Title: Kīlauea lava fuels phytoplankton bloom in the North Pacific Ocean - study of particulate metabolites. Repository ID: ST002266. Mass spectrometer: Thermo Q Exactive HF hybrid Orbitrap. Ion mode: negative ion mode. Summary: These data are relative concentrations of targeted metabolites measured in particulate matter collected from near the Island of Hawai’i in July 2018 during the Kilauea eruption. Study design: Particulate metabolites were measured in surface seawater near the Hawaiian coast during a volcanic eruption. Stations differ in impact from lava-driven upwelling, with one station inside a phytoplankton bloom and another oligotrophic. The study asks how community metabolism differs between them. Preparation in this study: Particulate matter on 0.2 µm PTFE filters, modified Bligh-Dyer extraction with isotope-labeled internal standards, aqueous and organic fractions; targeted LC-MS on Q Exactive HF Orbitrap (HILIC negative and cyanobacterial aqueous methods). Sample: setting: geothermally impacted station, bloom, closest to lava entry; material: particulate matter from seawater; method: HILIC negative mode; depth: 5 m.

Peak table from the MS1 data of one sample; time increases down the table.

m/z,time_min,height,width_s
61.017,15.02,3.4e5,7
96.910,15.02,3.0e5,7
60.967,15.02,2.4e5,14
96.888,15.02,2.1e5,10
75.008,15.02,1.8e5,25
256.877,15.04,2.6e5,41
180.912,15.07,3.0e5,24
338.831,15.07,1.3e5,18
61.003,15.09,3.8e5,7
117.018,15.09,1.8e5,12
91.021,15.09,1.7e5,44
141.001,15.10,1.8e5,24
61.036,15.10,1.7e5,6
238.879,15.12,2.0e5,14
156.903,15.12,1.6e5,13
154.913,15.15,1.4e5,10
228.070,15.18,1.1e5,11
78.918,15.20,2.9e5,15
272.855,15.20,2.8e5,15
334.837,15.20,1.7e5,15
436.799,15.20,1.6e5,15
170.883,15.20,1.4e5,8
98.966,15.21,1.8e5,13
149.008,15.21,1.7e5,14
442.791,15.21,1.4e5,14
85.028,15.21,9.0e4,8
112.985,15.21,7.9e4,20
210.908,15.23,2.3e5,81
214.833,15.23,1.2e5,37
453.777,15.23,9.8e4,22
446.787,15.24,1.1e5,6
214.081,15.26,2.8e5,44
443.789,15.26,1.2e5,16
502.761,15.26,9.5e4,7
454.775,15.26,9.3e4,22
60.947,15.27,1.8e5,10
435.302,15.27,1.4e5,7
325.850,15.29,2.1e5,7
61.036,15.29,1.9e5,12
333.838,15.29,1.6e5,21
326.848,15.29,1.5e5,13
337.834,15.29,1.2e5,8
318.827,15.31,1.3e5,19
132.867,15.31,1.0e5,21
256.237,15.31,1.0e5,28
94.963,15.31,8.1e4,15
320.828,15.32,2.0e5,17
212.835,15.32,1.1e5,54
175.936,15.32,1.1e5,22
344.823,15.32,1.0e5,20
393.807,15.32,1.0e5,16
317.828,15.34,1.6e5,16
104.985,15.34,8.8e4,6
87.008,15.34,8.6e4,7
322.830,15.34,7.9e4,12
406.874,15.34,6.1e4,6
60.957,15.35,1.8e5,23
176.933,15.35,1.3e5,16
287.850,15.35,1.2e5,16
408.877,15.35,9.8e4,4
218.944,15.35,8.4e4,14
295.839,15.37,1.5e5,19
285.853,15.37,9.7e4,6
109.040,15.39,2.7e5,13
252.915,15.39,2.3e5,13
132.056,15.39,1.6e5,12
236.869,15.39,7.5e4,6
327.348,15.39,7.2e4,6
156.000,15.40,7.8e4,8
164.938,15.40,5.9e4,13
98.966,15.42,2.1e5,26
68.013,15.42,1.5e5,9
136.051,15.42,1.0e5,8
116.933,15.43,2.3e5,145
350.868,15.43,8.4e4,23
284.268,15.45,1.1e5,19
61.017,15.46,3.2e5,8
337.835,15.46,8.3e4,23
114.935,15.48,3.8e5,15
80.916,15.48,3.4e5,111
61.027,15.48,2.0e5,25
249.970,15.49,1.8e5,31
60.967,15.49,1.7e5,16
276.866,15.49,9.3e4,14
129.055,15.49,7.9e4,8
91.029,15.51,1.7e5,14
60.979,15.53,9.1e4,7
284.856,15.53,8.6e4,20
60.974,15.57,1.2e5,37
210.972,15.57,1.1e5,13
196.928,15.57,9.6e4,35
174.941,15.57,6.8e4,14
316.862,15.59,8.3e4,12
60.869,15.60,3.6e5,21
88.987,15.60,2.4e5,20
210.059,15.60,2.2e5,21
133.017,15.60,7.6e4,25
204.897,15.62,9.3e4,13
211.282,15.62,6.8e4,11
94.956,15.64,1.2e5,18
